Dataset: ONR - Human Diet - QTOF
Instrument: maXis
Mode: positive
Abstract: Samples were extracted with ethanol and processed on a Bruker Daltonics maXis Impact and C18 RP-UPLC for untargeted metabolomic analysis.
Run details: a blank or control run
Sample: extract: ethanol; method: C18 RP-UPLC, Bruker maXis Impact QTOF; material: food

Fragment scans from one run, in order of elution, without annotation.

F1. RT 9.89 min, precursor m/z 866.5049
104.1087,8;146.9808,6;184.0711,13;207.9965,10;289.9831,4;303.9825,5;305.9786,100;306.9784,8;307.9750,5;603.5253,5;625.5134,4;628.2565,5;749.5054,7;750.5071,4;782.5706,5;808.5875,13;809.5897,5;863.5756,3;864.5399,4;866.4980,37

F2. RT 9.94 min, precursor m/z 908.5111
146.9811,8;184.0710,8;265.0049,5;283.0155,100;284.0226,5;305.9789,32;306.9812,4;443.2450,3;603.5327,3;629.5534,15;630.5514,5;651.5339,19;707.5049,10;766.5723,15;767.5743,9;768.5858,4;908.5103,14

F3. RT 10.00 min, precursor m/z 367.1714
71.0894,38;119.0890,34;183.0605,37;184.0700,100;193.0844,35;307.1508,44;365.1572,40;365.1981,38;367.1746,55

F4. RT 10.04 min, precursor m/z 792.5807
184.0717,100;185.0748,7;605.5505,26;606.5548,11

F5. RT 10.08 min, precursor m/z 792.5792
184.0717,100;185.0757,5;605.5504,26;606.5539,11

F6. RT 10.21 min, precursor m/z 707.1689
97.0669,3;123.0414,4;153.0502,3;184.0708,13;223.0557,4;223.0934,4;225.0556,3;226.0586,3;299.0641,4;313.2712,11;314.2786,3;337.1559,5;339.2859,3;340.2981,3;355.0609,4;356.0656,3;357.0645,6;361.0139,4;373.0994,3;392.2965,3;430.0769,3;704.7959,3;707.1693,100

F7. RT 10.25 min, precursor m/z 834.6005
86.1007,6;146.9809,88;184.0716,100;185.0788,8;207.9992,8;341.3029,4;491.2496,7;519.2791,4;562.5154,3;629.5498,23;630.5497,10;651.5352,72;652.5367,37;653.5452,15;655.5605,6;707.5027,23;747.4943,18;749.4963,6;766.5734,28;767.5836,17;768.5875,6;774.5377,6;775.5234,58;776.5261,20;776.5908,9;777.5352,13;782.5652,4;834.5959,89

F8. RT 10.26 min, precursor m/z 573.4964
123.0416,6;132.9891,2;197.0893,2;237.1059,3;255.1180,3;295.1478,2;554.5065,2;557.4550,2;571.2630,2;571.3463,3;571.4147,3;571.4685,4;573.4976,100

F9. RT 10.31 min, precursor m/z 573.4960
183.0580,2;184.0726,3;193.0845,3;195.0952,2;223.0955,2;253.1014,2;334.2806,3;383.2080,2;515.4297,2;516.4568,2;554.5065,2;571.3221,2;571.4689,8;573.4963,100

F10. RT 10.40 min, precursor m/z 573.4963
211.0922,8;237.1075,5;377.1873,4;515.4492,8;571.3018,4;571.3986,4;571.4685,15;573.4969,100

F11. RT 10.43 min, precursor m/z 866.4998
104.1098,4;181.0824,5;184.0735,5;207.9981,4;304.0009,4;305.9786,100;306.9773,11;604.5569,4;626.5178,4;749.5045,6;782.5656,4;808.5732,5;809.5845,4;864.4929,6;866.4966,47

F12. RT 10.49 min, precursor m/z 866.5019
104.1114,7;184.0726,4;207.9963,9;305.9776,100;306.9768,14;307.9766,5;603.5279,4;749.5099,4;808.6107,5;809.5870,7;866.4981,47
